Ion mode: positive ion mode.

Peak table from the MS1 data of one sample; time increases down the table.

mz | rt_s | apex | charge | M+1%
220.023 | 5 | 6.3e3 | - | -
220.026 | 9 | 6.1e3 | - | -
279.092 | 11 | 7.4e3 | - | -
220.023 | 11 | 6.1e3 | - | -
220.026 | 15 | 6.1e3 | - | -
231.907 | 15 | 5.4e3 | - | -
265.146 | 16 | 5.2e4 | - | -
295.121 | 16 | 2.7e4 | 1 | 12
303.109 | 16 | 5.7e3 | - | -
293.119 | 16 | 1.0e4 | - | -
185.022 | 17 | 6.7e3 | - | -
455.238 | 17 | 7.8e3 | - | -
308.164 | 17 | 1.0e4 | 2 | 35
146.164 | 18 | 6.1e4 | 1 | 8
187.057 | 18 | 3.0e4 | 1 | 19
257.979 | 18 | 2.5e4 | - | -
215.224 | 18 | 1.4e4 | 1 | 12
126.997 | 18 | 1.0e4 | - | -
168.024 | 18 | 8.2e3 | - | -
341.103 | 18 | 6.5e3 | - | -
123.040 | 18 | 6.6e4 | 1 | 16
260.010 | 18 | 4.6e4 | - | -
112.005 | 18 | 3.8e4 | - | -
111.009 | 18 | 3.7e4 | - | -
243.999 | 18 | 3.5e4 | - | -
151.035 | 18 | 3.3e4 | - | -
82.013 | 18 | 3.0e4 | - | -
225.988 | 18 | 2.5e4 | - | -
169.045 | 18 | 2.1e4 | - | -
239.966 | 18 | 2.1e4 | - | -
198.940 | 18 | 1.9e4 | - | -
126.101 | 18 | 1.7e4 | - | -
146.028 | 18 | 1.7e4 | - | -
255.942 | 18 | 1.6e4 | - | -
245.234 | 18 | 1.5e4 | 1 | 9
262.007 | 18 | 1.3e4 | - | -
323.094 | 18 | 9.9e3 | - | -
258.985 | 18 | 9.8e3 | - | -
168.565 | 18 | 8.5e3 | - | -
145.006 | 18 | 7.9e3 | - | -
300.077 | 18 | 7.9e3 | - | -
200.973 | 18 | 5.9e3 | - | -
73.531 | 18 | 5.8e3 | - | -
109.075 | 19 | 2.4e4 | - | -
216.950 | 19 | 7.9e3 | - | -
84.080 | 19 | 5.0e4 | - | -
309.166 | 19 | 6.6e3 | - | -
404.997 | 19 | 4.5e4 | - | -
489.122 | 19 | 3.1e4 | - | -
169.093 | 19 | 2.7e4 | - | -
337.011 | 19 | 1.5e4 | - | -
472.985 | 19 | 1.1e4 | - | -
188.175 | 19 | 7.8e3 | - | -
390.024 | 19 | 5.4e3 | - | -
578.942 | 20 | 5.8e4 | 1 | 10
459.105 | 20 | 5.5e4 | - | -
494.979 | 20 | 3.7e4 | - | -
327.052 | 20 | 3.5e4 | - | -
320.869 | 20 | 2.9e4 | - | -
291.014 | 20 | 2.6e4 | - | -
420.970 | 20 | 2.5e4 | - | -
546.993 | 20 | 2.3e4 | - | -
304.894 | 20 | 2.3e4 | - | -
189.159 | 20 | 1.7e4 | - | -
595.079 | 20 | 1.7e4 | - | -
375.139 | 20 | 1.7e4 | - | -
479.003 | 20 | 1.7e4 | - | -
475.079 | 20 | 1.5e4 | - | -
336.846 | 20 | 1.4e4 | - | -
178.057 | 20 | 1.3e4 | - | -
653.279 | 20 | 6.6e3 | - | -
374.976 | 20 | 6.6e4 | - | -
410.853 | 20 | 6.3e4 | - | -
494.813 | 20 | 6.2e4 | - | -
190.912 | 20 | 6.1e4 | - | -
219.083 | 20 | 5.5e4 | - | -
242.926 | 20 | 5.2e4 | - | -
462.866 | 20 | 5.1e4 | - | -
394.877 | 20 | 4.7e4 | - | -
510.954 | 20 | 3.7e4 | - | -
426.824 | 20 | 3.3e4 | 3 | 82
387.009 | 20 | 3.0e4 | - | -
290.848 | 20 | 2.8e4 | - | -
546.827 | 20 | 2.6e4 | - | -
200.040 | 20 | 2.6e4 | - | -
276.872 | 20 | 2.4e4 | - | -
562.800 | 20 | 2.4e4 | - | -
510.787 | 20 | 2.2e4 | - | -
342.862 | 20 | 2.0e4 | - | -
526.927 | 20 | 1.7e4 | - | -
371.035 | 20 | 1.7e4 | - | -
530.854 | 20 | 1.6e4 | - | -
124.922 | 20 | 1.5e4 | - | -
326.888 | 20 | 1.3e4 | - | -
646.931 | 20 | 1.3e4 | - | -
376.973 | 20 | 1.2e4 | - | -
226.952 | 20 | 1.2e4 | - | -
471.134 | 20 | 1.1e4 | - | -
106.949 | 20 | 9.4e3 | - | -
233.987 | 20 | 9.2e3 | - | -
662.901 | 20 | 8.5e3 | - | -
714.919 | 20 | 7.9e3 | - | -
512.786 | 20 | 7.6e3 | - | -
512.952 | 20 | 7.4e3 | - | -
403.147 | 20 | 6.3e3 | - | -
197.101 | 20 | 1.5e4 | - | -
179.090 | 20 | 1.2e4 | - | -
523.839 | 20 | 1.1e4 | - | -
416.035 | 20 | 6.3e3 | - | -
181.962 | 21 | 5.5e4 | - | -
213.074 | 21 | 3.5e4 | - | -
196.877 | 21 | 2.9e4 | - | -
192.997 | 21 | 2.4e4 | - | -
196.048 | 21 | 1.3e4 | - | -
300.972 | 21 | 6.3e3 | - | -
201.933 | 21 | 2.8e4 | - | -
358.185 | 21 | 1.8e4 | - | -
180.903 | 21 | 1.5e4 | - | -
263.012 | 21 | 9.4e3 | - | -
164.929 | 21 | 6.1e3 | - | -
203.053 | 21 | 5.8e4 | - | -
110.071 | 21 | 5.7e4 | 1 | 6
280.092 | 21 | 4.7e4 | - | -
175.357 | 21 | 3.0e4 | - | -
189.134 | 21 | 2.9e4 | - | -
170.092 | 21 | 2.0e4 | - | -
169.985 | 21 | 1.7e4 | - | -
185.959 | 21 | 1.4e4 | - | -
157.108 | 21 | 1.1e4 | - | -
169.058 | 21 | 1.0e4 | - | -
162.955 | 21 | 9.9e3 | - | -
151.047 | 21 | 8.5e3 | - | -
305.919 | 21 | 8.5e3 | - | -
321.892 | 21 | 6.4e3 | - | -
238.046 | 21 | 6.1e3 | - | -
192.025 | 21 | 6.0e3 | - | -
326.016 | 21 | 6.0e3 | - | -
425.879 | 21 | 5.4e3 | - | -
155.042 | 21 | 5.4e3 | - | -
241.032 | 22 | 3.7e4 | - | -
137.070 | 22 | 3.5e4 | - | -
367.141 | 22 | 1.3e4 | - | -
353.053 | 22 | 1.2e4 | - | -
124.999 | 22 | 1.1e4 | - | -
205.067 | 22 | 8.9e3 | - | -
430.016 | 22 | 7.0e3 | - | -
305.002 | 22 | 6.1e3 | - | -
341.988 | 22 | 5.8e3 | - | -
84.043 | 22 | 4.0e4 | - | -
283.020 | 22 | 3.7e4 | - | -
159.076 | 22 | 3.5e4 | - | -
276.157 | 22 | 2.2e4 | - | -
298.993 | 22 | 1.8e4 | - | -
489.117 | 22 | 1.5e4 | - | -
126.021 | 22 | 7.8e3 | - | -
892.302 | 22 | 7.7e3 | - | -
314.112 | 22 | 5.5e3 | - | -
908.274 | 22 | 5.5e3 | - | -
219.047 | 22 | 4.3e4 | - | -
381.081 | 22 | 7.5e3 | - | -
344.085 | 22 | 7.5e3 | - | -
283.985 | 22 | 6.9e3 | - | -
381.961 | 22 | 6.5e3 | - | -
730.244 | 22 | 4.0e4 | 1 | 23
746.219 | 22 | 2.7e4 | 1 | 24
114.065 | 22 | 2.2e4 | - | -
292.104 | 22 | 1.3e4 | - | -
129.064 | 22 | 1.1e4 | - | -
546.207 | 22 | 9.3e3 | 1 | 23
320.231 | 22 | 6.9e3 | - | -
146.117 | 23 | 6.7e4 | - | -
332.096 | 23 | 3.0e4 | - | -
264.118 | 23 | 2.3e4 | - | -
203.408 | 23 | 2.1e4 | - | -
274.093 | 23 | 1.9e4 | - | -
158.128 | 23 | 1.7e4 | - | -
261.104 | 23 | 1.6e4 | - | -
171.148 | 23 | 1.2e4 | - | -
370.055 | 23 | 7.8e3 | - | -
528.194 | 23 | 7.2e3 | - | -
365.106 | 23 | 6.9e3 | - | -
102.091 | 23 | 6.9e4 | - | -
244.082 | 23 | 5.7e4 | - | -
260.053 | 23 | 1.9e4 | - | -
138.055 | 23 | 1.8e4 | - | -
317.194 | 23 | 1.7e4 | - | -
422.109 | 23 | 9.6e3 | 1 | 21
245.080 | 23 | 7.8e3 | - | -
406.134 | 23 | 6.9e3 | - | -
366.141 | 23 | 6.5e3 | - | -
70.063 | 23 | 5.8e3 | - | -
230.097 | 23 | 5.2e4 | - | -
371.059 | 23 | 2.8e4 | - | -
348.072 | 23 | 2.8e4 | 1 | 10
186.107 | 23 | 2.5e4 | 1 | 19
403.084 | 23 | 2.0e4 | 1 | 12
228.978 | 23 | 1.5e4 | - | -
263.088 | 23 | 8.9e3 | - | -
369.250 | 23 | 8.0e3 | 1 | 27
415.050 | 23 | 7.9e3 | - | -
